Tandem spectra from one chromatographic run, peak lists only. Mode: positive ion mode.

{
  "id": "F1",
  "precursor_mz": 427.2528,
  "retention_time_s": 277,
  "productMz": [88.114, 102.130, 164.985, 179.001, 180.989, 247.063, 261.082, 323.033, 329.148, 427.254],
  "ab": [3, 2, 16, 22, 3, 11, 1, 2, 1, 100]
}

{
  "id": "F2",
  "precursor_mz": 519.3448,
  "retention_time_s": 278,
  "productMz": [129.103, 266.980, 268.991, 269.986, 270.979, 271.978, 287.990, 326.965, 326.989, 327.965, 328.975, 341.031, 386.966, 398.977, 432.298, 432.319, 433.288, 442.117, 442.165, 463.278, 519.344],
  "ab": [1, 2, 1, 4, 2, 2, 1, 5, 2, 3, 4, 4, 8, 7, 10, 1, 3, 3, 7, 12, 100]
}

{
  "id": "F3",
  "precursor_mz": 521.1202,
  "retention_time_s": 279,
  "productMz": [207.029, 223.065, 265.020, 266.995, 281.049, 297.083, 326.970, 327.975, 328.004, 386.966, 388.964, 398.837, 400.987, 438.254, 446.949, 446.973, 446.988, 460.952, 460.977, 461.038, 474.967, 475.011, 502.938, 503.090, 503.112, 518.925, 518.946, 521.115],
  "ab": [30, 52, 8, 6, 100, 11, 15, 15, 7, 14, 7, 5, 18, 8, 20, 13, 5, 27, 34, 9, 5, 8, 11, 14, 16, 6, 14, 15]
}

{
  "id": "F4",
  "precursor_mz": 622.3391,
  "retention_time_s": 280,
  "productMz": [159.081, 215.144, 216.147, 223.052, 224.056, 241.064, 271.207, 272.210, 279.115, 280.118, 335.178, 336.180, 397.064, 398.063, 433.155, 434.161, 453.124, 454.128, 509.187, 510.190, 565.248, 566.253],
  "ab": [2, 4, 3, 17, 8, 2, 7, 10, 14, 10, 10, 13, 4, 5, 4, 5, 14, 27, 37, 100, 10, 73]
}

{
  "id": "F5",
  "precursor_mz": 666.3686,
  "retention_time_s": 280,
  "productMz": [335.175, 433.158, 453.123, 509.185, 565.247, 621.310, 666.368],
  "ab": [2, 3, 3, 11, 8, 95, 100]
}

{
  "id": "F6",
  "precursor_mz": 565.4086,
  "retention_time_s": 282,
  "productMz": [205.042, 215.144, 223.052, 241.063, 271.208, 279.115, 297.123, 335.180, 397.061, 413.323, 431.340, 453.122, 509.185],
  "ab": [2, 4, 22, 3, 7, 14, 3, 9, 7, 5, 4, 26, 100]
}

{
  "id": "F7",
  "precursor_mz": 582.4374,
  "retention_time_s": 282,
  "productMz": [129.054, 147.065, 267.269, 326.964, 370.943, 386.971, 388.982, 395.315, 403.001, 413.330, 416.979, 418.995, 431.039, 431.338, 463.057, 503.066, 505.104, 509.186, 547.391, 547.486, 565.163, 565.250, 565.409, 582.441],
  "ab": [4, 4, 4, 5, 2, 100, 7, 2, 44, 46, 15, 3, 4, 42, 4, 2, 53, 9, 2, 3, 8, 26, 42, 15]
}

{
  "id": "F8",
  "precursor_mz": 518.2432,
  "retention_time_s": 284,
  "productMz": [268.978, 286.992, 305.004, 326.955, 326.971, 339.061, 357.060, 375.071, 399.118, 441.160, 441.185, 458.296, 459.171, 459.214, 483.335, 501.222, 518.243],
  "ab": [100, 62, 16, 11, 13, 9, 5, 4, 12, 48, 6, 2, 8, 8, 11, 36, 29]
}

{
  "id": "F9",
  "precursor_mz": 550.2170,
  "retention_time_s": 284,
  "productMz": [326.968, 328.982, 344.979, 346.994, 371.031, 389.040, 431.084, 473.133, 533.194, 550.219],
  "ab": [100, 14, 9, 8, 5, 6, 12, 10, 5, 11]
}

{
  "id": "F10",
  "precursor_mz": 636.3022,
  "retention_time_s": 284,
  "productMz": [102.127, 326.984, 328.971, 346.981, 348.982, 386.953, 386.975, 386.996, 387.965, 402.956, 402.973, 430.384, 433.086, 457.091, 503.124, 522.960, 619.484, 621.310, 636.308],
  "ab": [12, 31, 100, 5, 5, 80, 98, 31, 11, 17, 17, 9, 12, 19, 20, 20, 29, 22, 37]
}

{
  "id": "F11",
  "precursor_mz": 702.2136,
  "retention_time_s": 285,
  "productMz": [73.049, 147.066, 149.045, 207.033, 223.065, 267.000, 281.052, 297.084, 315.097, 324.988, 341.020, 355.072, 371.103, 429.090, 445.122, 463.132, 503.109, 519.143, 644.297, 651.151, 667.179, 685.187, 702.217],
  "ab": [2, 2, 2, 7, 19, 19, 28, 12, 3, 2, 42, 89, 74, 59, 53, 2, 3, 4, 6, 2, 17, 3, 100]
}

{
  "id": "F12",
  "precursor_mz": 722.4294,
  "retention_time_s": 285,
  "productMz": [60.084, 100.114, 101.110, 102.130, 509.191, 621.311, 623.321, 722.433],
  "ab": [1, 1, 1, 32, 1, 12, 1, 100]
}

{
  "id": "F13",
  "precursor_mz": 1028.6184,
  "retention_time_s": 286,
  "productMz": [391.286, 509.187, 565.249, 621.312, 638.339, 1028.615],
  "ab": [2, 5, 8, 100, 33, 13]
}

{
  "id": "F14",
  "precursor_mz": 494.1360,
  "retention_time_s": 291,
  "productMz": [102.128, 298.936, 312.951, 326.967, 370.940, 372.991, 375.008, 386.969, 417.054, 435.063, 477.110, 494.139],
  "ab": [2, 19, 45, 30, 17, 99, 8, 100, 13, 3, 16, 29]
}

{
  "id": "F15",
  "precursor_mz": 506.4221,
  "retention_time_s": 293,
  "productMz": [88.113, 312.989, 326.967, 328.983, 330.998, 373.047, 391.056, 429.109, 433.104, 489.167, 506.421],
  "ab": [6, 13, 100, 11, 6, 8, 2, 2, 9, 3, 7]
}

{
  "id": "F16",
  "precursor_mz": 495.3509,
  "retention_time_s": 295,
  "productMz": [73.049, 103.130, 125.057, 153.055, 298.931, 299.937, 301.143, 312.952, 313.950, 326.965, 327.967, 370.943, 371.938, 372.990, 373.992, 375.003, 376.004, 386.971, 387.971, 389.985, 392.000, 403.971, 413.268, 417.058, 418.055, 419.352, 478.112, 495.350],
  "ab": [2, 1, 2, 3, 5, 10, 2, 11, 25, 9, 19, 1, 10, 11, 63, 3, 8, 13, 54, 1, 1, 2, 38, 1, 21, 12, 20, 100]
}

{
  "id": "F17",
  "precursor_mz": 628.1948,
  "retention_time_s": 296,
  "productMz": [73.048, 266.997, 281.051, 341.016, 355.070, 373.086, 386.973, 388.970, 400.985, 402.997, 429.092, 445.112, 446.977, 447.099, 460.943, 460.986, 463.001, 475.008, 477.015, 491.052, 505.036, 506.993, 520.957, 521.949, 549.048, 551.048, 551.095, 628.203],
  "ab": [6, 9, 21, 14, 100, 9, 22, 12, 13, 6, 34, 5, 35, 10, 8, 9, 12, 13, 10, 8, 12, 7, 8, 8, 16, 6, 16, 100]
}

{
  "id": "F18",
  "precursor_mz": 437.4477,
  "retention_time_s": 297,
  "productMz": [71.089, 88.112, 149.025, 150.024, 167.035, 167.058, 168.038, 210.057, 256.962, 280.164, 294.186, 350.238, 367.301, 377.212, 377.305, 391.268, 392.271, 392.294],
  "ab": [4, 27, 42, 10, 11, 3, 10, 6, 13, 10, 5, 6, 6, 4, 100, 8, 8, 44]
}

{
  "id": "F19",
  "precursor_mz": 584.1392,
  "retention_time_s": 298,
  "productMz": [73.049, 269.013, 281.053, 283.053, 326.960, 341.014, 341.061, 358.930, 370.944, 372.959, 386.970, 400.982, 414.992, 417.041, 432.994, 446.972, 460.984, 463.008, 465.019, 474.998, 476.985, 505.096, 505.115, 507.069, 520.948, 521.967, 563.074, 567.099],
  "ab": [7, 4, 14, 9, 9, 8, 7, 9, 5, 26, 100, 10, 4, 4, 64, 26, 4, 44, 4, 13, 5, 6, 11, 67, 9, 8, 7, 4]
}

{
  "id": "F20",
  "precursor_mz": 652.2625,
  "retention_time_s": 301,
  "productMz": [372.992, 386.927, 386.970, 388.957, 388.984, 391.003, 400.998, 415.035, 446.977, 451.063, 460.948, 575.148, 621.303, 635.247, 652.272],
  "ab": [5, 2, 100, 3, 8, 12, 3, 3, 6, 18, 2, 2, 2, 11, 10]
}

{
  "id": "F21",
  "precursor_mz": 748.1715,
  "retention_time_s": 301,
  "productMz": [273.003, 312.994, 314.984, 326.963, 327.963, 328.967, 386.972, 429.071, 447.164, 460.959, 462.961, 464.942, 508.964, 520.932, 520.953, 521.948, 522.954, 566.968, 568.977, 580.971, 581.962, 582.959, 594.948, 596.939, 611.031, 629.043, 671.098, 748.181],
  "ab": [7, 8, 9, 16, 10, 7, 6, 5, 6, 22, 6, 5, 10, 8, 28, 8, 50, 24, 20, 24, 8, 49, 18, 12, 7, 11, 5, 100]
}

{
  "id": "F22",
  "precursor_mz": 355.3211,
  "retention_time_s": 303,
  "productMz": [67.055, 73.049, 88.116, 113.063, 113.076, 165.080, 167.097, 234.896, 267.011, 268.981, 285.311, 294.921, 295.197, 355.325],
  "ab": [14, 19, 60, 21, 6, 21, 29, 43, 100, 9, 28, 48, 53, 88]
}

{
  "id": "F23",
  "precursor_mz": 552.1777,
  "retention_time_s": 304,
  "productMz": [312.951, 326.966, 355.071, 370.941, 372.990, 386.971, 402.962, 433.049, 475.104, 535.163, 552.180],
  "ab": [5, 6, 2, 4, 40, 100, 4, 9, 2, 4, 19]
}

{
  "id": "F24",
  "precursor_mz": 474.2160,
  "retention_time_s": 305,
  "productMz": [179.002, 252.956, 252.986, 254.960, 268.980, 270.995, 286.979, 289.006, 313.036, 327.045, 331.049, 367.126, 387.107, 397.108, 397.136, 414.277],
  "ab": [3, 13, 11, 5, 100, 47, 3, 13, 13, 6, 44, 5, 10, 4, 2, 7]
}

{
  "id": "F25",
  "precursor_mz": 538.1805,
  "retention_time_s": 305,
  "productMz": [73.049, 147.065, 207.032, 221.084, 223.065, 265.012, 267.001, 268.988, 281.049, 297.088, 341.015, 355.070, 357.086, 371.099, 388.963, 429.089, 431.123, 461.965, 538.186],
  "ab": [5, 3, 9, 12, 2, 4, 30, 4, 30, 2, 19, 100, 10, 5, 2, 39, 3, 4, 43]
}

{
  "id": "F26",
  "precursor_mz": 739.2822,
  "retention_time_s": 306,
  "productMz": [59.061, 88.115, 89.115, 403.953, 413.275, 509.958, 536.937, 550.493, 556.463, 556.479, 680.438, 680.461, 697.533, 739.284],
  "ab": [66, 31, 20, 25, 45, 14, 7, 7, 22, 12, 8, 63, 32, 100]
}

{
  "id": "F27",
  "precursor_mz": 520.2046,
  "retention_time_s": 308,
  "productMz": [71.089, 88.113, 281.054, 312.953, 312.985, 326.965, 328.978, 331.007, 340.985, 341.015, 357.014, 359.035, 401.064, 414.275, 443.127, 503.183],
  "ab": [2, 7, 3, 2, 7, 100, 12, 3, 19, 3, 12, 4, 7, 3, 16, 4]
}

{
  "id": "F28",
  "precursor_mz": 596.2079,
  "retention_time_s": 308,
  "productMz": [281.053, 341.029, 355.064, 370.941, 371.089, 386.928, 386.970, 388.971, 388.987, 400.968, 401.000, 402.963, 402.995, 415.039, 416.980, 417.011, 431.031, 460.929, 463.073, 475.077, 477.074, 491.095, 503.036, 503.117, 517.083, 519.125, 579.164, 596.210],
  "ab": [19, 4, 3, 3, 4, 4, 100, 5, 4, 2, 4, 12, 14, 6, 4, 11, 6, 3, 3, 4, 5, 3, 2, 6, 4, 53, 8, 41]
}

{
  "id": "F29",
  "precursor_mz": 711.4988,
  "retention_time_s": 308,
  "productMz": [59.065, 88.110, 88.114, 386.946, 386.966, 386.986, 387.969, 388.984, 389.996, 402.974, 403.955, 403.971, 403.987, 408.002, 450.027, 450.054, 460.945, 510.076, 510.098, 510.119, 566.165, 596.315, 694.282, 694.305, 711.497],
  "ab": [6, 1, 2, 2, 13, 4, 32, 3, 4, 7, 2, 2, 2, 3, 4, 3, 2, 2, 2, 1, 4, 4, 5, 1, 100]
}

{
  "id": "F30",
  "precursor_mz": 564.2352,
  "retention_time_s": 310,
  "productMz": [326.968, 328.981, 341.021, 343.011, 344.976, 346.993, 371.026, 386.958, 386.977, 389.036, 389.046, 415.062, 429.069, 429.093, 431.084, 431.101, 449.103, 487.147, 487.169, 491.142, 505.153, 547.220, 564.234],
  "ab": [100, 11, 17, 4, 17, 4, 2, 2, 2, 2, 6, 3, 3, 2, 5, 5, 5, 6, 2, 5, 3, 4, 22]
}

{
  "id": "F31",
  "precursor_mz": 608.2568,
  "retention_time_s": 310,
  "productMz": [104.104, 184.072, 326.967, 327.016, 341.015, 344.966, 344.985, 359.026, 362.984, 373.012, 380.989, 386.974, 387.025, 402.973, 405.027, 415.028, 429.068, 441.138, 447.087, 465.104, 489.124, 489.149, 507.144, 531.172, 531.187, 549.177, 590.456, 591.240],
  "ab": [5, 18, 100, 4, 12, 16, 19, 4, 34, 6, 4, 11, 17, 9, 12, 6, 11, 4, 10, 5, 25, 5, 9, 20, 4, 6, 11, 21]
}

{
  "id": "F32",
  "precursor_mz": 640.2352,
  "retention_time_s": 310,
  "productMz": [73.049, 326.966, 328.957, 386.971, 388.975, 400.982, 402.968, 416.980, 446.972, 448.971, 460.941, 461.031, 461.049, 461.945, 461.975, 476.978, 489.073, 503.052, 520.950, 535.009, 535.103, 563.061, 563.148, 567.256, 623.306, 623.319, 640.234, 640.245],
  "ab": [6, 7, 13, 95, 24, 28, 50, 65, 10, 6, 22, 28, 6, 8, 8, 8, 15, 16, 31, 6, 6, 13, 100, 15, 11, 12, 18, 11]
}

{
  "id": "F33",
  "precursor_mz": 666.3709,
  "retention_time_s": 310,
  "productMz": [184.071, 203.179, 237.073, 326.973, 328.970, 335.045, 369.347, 372.995, 386.969, 391.099, 400.981, 401.001, 404.957, 414.999, 425.095, 446.972, 459.055, 461.071, 481.137, 481.157, 521.154, 537.220, 593.277, 621.309, 621.345, 649.331, 649.387, 666.367],
  "ab": [5, 7, 9, 10, 7, 50, 7, 14, 99, 6, 9, 6, 7, 25, 40, 6, 8, 19, 20, 20, 4, 43, 100, 23, 14, 55, 14, 83]
}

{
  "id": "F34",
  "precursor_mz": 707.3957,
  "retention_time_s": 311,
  "productMz": [59.063, 88.112, 184.079, 185.085, 413.266, 465.967, 523.961, 524.482, 524.514, 705.629, 707.391],
  "ab": [7, 1, 8, 1, 1, 2, 5, 2, 2, 4, 100]
}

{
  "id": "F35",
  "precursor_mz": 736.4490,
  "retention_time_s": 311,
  "productMz": [88.113, 100.111, 184.074, 283.291, 340.291, 386.972, 388.972, 391.288, 450.927, 719.544, 736.447],
  "ab": [12, 2, 3, 1, 1, 2, 1, 1, 1, 1, 100]
}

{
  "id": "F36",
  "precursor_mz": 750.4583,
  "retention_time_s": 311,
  "productMz": [88.116, 100.115, 102.131, 163.074, 184.076, 343.015, 343.151, 386.969, 387.985, 402.963, 431.078, 460.947, 460.981, 462.928, 462.948, 494.936, 508.952, 522.935, 522.959, 567.978, 568.945, 568.979, 569.003, 582.959, 584.918, 619.038, 673.101, 750.466],
  "ab": [7, 6, 18, 5, 18, 6, 14, 11, 5, 7, 3, 3, 3, 3, 9, 4, 6, 4, 34, 21, 6, 23, 8, 14, 16, 2, 6, 100]
}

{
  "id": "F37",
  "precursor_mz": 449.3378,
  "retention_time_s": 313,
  "productMz": [59.063, 59.087, 238.964, 326.972, 350.339, 386.959, 386.977, 402.960, 406.981, 449.340],
  "ab": [47, 3, 1, 2, 7, 8, 11, 5, 5, 100]
}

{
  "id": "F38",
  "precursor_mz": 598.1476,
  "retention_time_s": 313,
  "productMz": [73.047, 147.064, 207.033, 223.065, 248.985, 266.999, 281.053, 283.063, 285.048, 297.083, 299.064, 324.974, 341.023, 341.056, 355.072, 357.056, 359.064, 371.106, 387.962, 388.962, 400.990, 475.001, 489.067, 521.123, 563.075, 579.102, 581.119, 598.150],
  "ab": [3, 4, 11, 17, 3, 10, 56, 4, 3, 13, 4, 3, 23, 17, 37, 6, 3, 5, 3, 4, 15, 22, 5, 3, 14, 11, 24, 100]
}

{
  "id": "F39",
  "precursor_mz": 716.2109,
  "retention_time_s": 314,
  "productMz": [184.074, 270.990, 326.961, 326.976, 386.979, 432.923, 446.944, 448.958, 460.954, 461.967, 462.955, 506.974, 518.958, 520.957, 521.951, 522.970, 534.974, 535.013, 549.002, 565.068, 566.985, 567.005, 572.365, 579.082, 639.115, 639.138, 639.186, 716.212],
  "ab": [5, 17, 11, 7, 20, 7, 17, 9, 100, 11, 23, 11, 10, 43, 6, 25, 32, 46, 8, 5, 6, 5, 5, 20, 6, 7, 8, 51]
}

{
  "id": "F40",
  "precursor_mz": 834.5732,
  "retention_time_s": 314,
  "productMz": [184.075, 239.232, 293.235, 311.243, 313.274, 385.264, 460.939, 487.258, 489.312, 522.948, 522.979, 534.982, 561.294, 594.917, 595.041, 641.521, 649.508, 649.528, 774.553],
  "ab": [48, 4, 7, 9, 100, 18, 6, 11, 3, 12, 3, 15, 9, 6, 13, 20, 38, 28, 11]
}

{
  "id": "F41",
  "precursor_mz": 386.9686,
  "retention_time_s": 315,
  "productMz": [312.953, 326.952, 326.970, 370.941, 372.899, 384.965, 386.970],
  "ab": [4, 10, 5, 25, 2, 4, 100]
}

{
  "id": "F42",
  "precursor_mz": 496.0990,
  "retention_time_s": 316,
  "productMz": [100.111, 133.083, 184.082, 239.000, 283.182, 312.946, 312.994, 326.976, 356.917, 358.933, 370.953, 372.947, 372.971, 386.974, 413.243, 413.271, 414.275, 418.997, 419.037, 432.983, 435.934, 496.102],
  "ab": [6, 7, 8, 15, 6, 15, 22, 17, 11, 25, 4, 28, 11, 100, 4, 12, 27, 12, 8, 12, 12, 17]
}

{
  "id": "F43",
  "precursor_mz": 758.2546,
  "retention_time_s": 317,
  "productMz": [184.074, 252.984, 268.978, 432.911, 446.922, 446.938, 447.969, 448.961, 448.983, 460.955, 462.947, 476.975, 478.971, 493.066, 506.968, 506.991, 519.027, 520.900, 520.959, 522.950, 522.974, 536.949, 577.035, 621.106, 621.133, 758.245],
  "ab": [100, 5, 8, 8, 6, 40, 12, 16, 13, 33, 20, 5, 5, 5, 23, 5, 5, 11, 42, 10, 10, 10, 14, 11, 12, 83]
}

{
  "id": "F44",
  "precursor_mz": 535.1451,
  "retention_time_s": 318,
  "productMz": [88.117, 266.992, 312.946, 326.962, 332.865, 341.034, 355.069, 371.100, 384.942, 386.955, 386.974, 387.002, 387.962, 400.978, 401.009, 414.964, 445.102, 460.951, 518.180],
  "ab": [3, 20, 4, 15, 15, 27, 25, 4, 8, 36, 56, 16, 33, 19, 23, 8, 13, 100, 5]
}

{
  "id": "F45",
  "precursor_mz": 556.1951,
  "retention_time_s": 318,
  "productMz": [209.030, 223.075, 224.069, 225.064, 268.997, 269.998, 270.996, 281.052, 282.054, 283.049, 284.051, 285.047, 343.015, 345.014, 356.069, 357.069, 358.070, 359.067, 372.103, 373.101, 374.100, 375.099, 390.971, 433.087, 447.121, 448.118, 449.116, 556.192],
  "ab": [11, 19, 9, 18, 22, 8, 11, 8, 9, 27, 10, 14, 14, 12, 9, 46, 26, 51, 10, 54, 30, 57, 7, 18, 8, 7, 28, 100]
}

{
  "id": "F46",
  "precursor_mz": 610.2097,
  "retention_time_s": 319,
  "productMz": [147.066, 184.076, 207.035, 221.084, 223.068, 266.998, 281.053, 326.967, 341.022, 355.067, 386.939, 386.969, 388.972, 400.985, 402.955, 404.986, 415.029, 431.030, 446.973, 449.040, 460.949, 491.093, 503.109, 533.136, 575.126, 592.466, 593.465, 610.205],
  "ab": [11, 4, 4, 6, 5, 4, 71, 15, 5, 12, 8, 49, 14, 15, 19, 7, 5, 9, 14, 9, 15, 14, 93, 12, 4, 4, 7, 100]
}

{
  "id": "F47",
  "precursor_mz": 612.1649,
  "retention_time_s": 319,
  "productMz": [207.035, 223.068, 266.996, 281.052, 282.054, 283.052, 297.080, 299.065, 326.968, 341.024, 355.071, 371.102, 372.992, 386.967, 388.969, 400.989, 401.024, 403.041, 445.081, 446.978, 448.986, 461.028, 489.061, 505.097, 533.104, 535.135, 595.138, 612.172],
  "ab": [10, 23, 10, 80, 6, 15, 34, 12, 28, 6, 80, 14, 7, 8, 20, 65, 28, 10, 7, 8, 6, 6, 38, 28, 6, 22, 38, 100]
}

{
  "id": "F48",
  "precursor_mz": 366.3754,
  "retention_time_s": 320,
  "productMz": [84.085, 88.113, 149.129, 201.042, 223.106, 223.125, 268.260, 279.095, 331.344, 349.340, 349.351, 366.378],
  "ab": [3, 31, 2, 10, 2, 2, 2, 100, 7, 4, 4, 83]
}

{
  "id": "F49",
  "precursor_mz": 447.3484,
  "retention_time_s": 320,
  "productMz": [71.091, 73.050, 75.048, 85.103, 141.173, 147.066, 149.023, 149.067, 191.109, 207.034, 209.026, 289.186, 307.191, 312.985, 313.274, 326.961, 326.978, 326.995, 341.019, 342.016, 342.027, 343.016, 343.041, 386.950, 386.958, 429.085, 429.366, 431.091],
  "ab": [6, 11, 6, 9, 9, 14, 25, 9, 5, 18, 5, 4, 12, 6, 5, 16, 13, 7, 33, 11, 8, 100, 8, 5, 8, 15, 9, 93]
}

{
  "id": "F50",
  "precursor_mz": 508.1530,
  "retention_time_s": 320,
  "productMz": [298.934, 312.946, 326.965, 370.951, 372.992, 373.065, 375.002, 386.971, 417.036, 431.054, 431.086, 435.059, 461.940, 461.967, 491.126, 508.149],
  "ab": [34, 32, 31, 20, 100, 4, 17, 72, 3, 6, 8, 15, 6, 5, 10, 46]
}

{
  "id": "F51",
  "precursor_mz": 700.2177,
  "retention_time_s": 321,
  "productMz": [252.978, 268.981, 299.014, 312.984, 326.967, 372.960, 386.969, 402.953, 444.963, 446.935, 446.970, 460.954, 460.978, 461.019, 475.006, 476.991, 492.992, 493.029, 520.937, 520.970, 521.032, 522.956, 535.015, 577.035, 623.200, 655.432, 665.152, 700.227],
  "ab": [8, 15, 7, 10, 14, 7, 53, 8, 7, 7, 56, 100, 17, 17, 46, 17, 24, 13, 8, 14, 9, 10, 29, 8, 41, 24, 7, 49]
}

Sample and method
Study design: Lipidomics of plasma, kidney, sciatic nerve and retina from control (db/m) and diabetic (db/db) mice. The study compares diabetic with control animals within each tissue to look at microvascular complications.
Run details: run type: pooled QC
Data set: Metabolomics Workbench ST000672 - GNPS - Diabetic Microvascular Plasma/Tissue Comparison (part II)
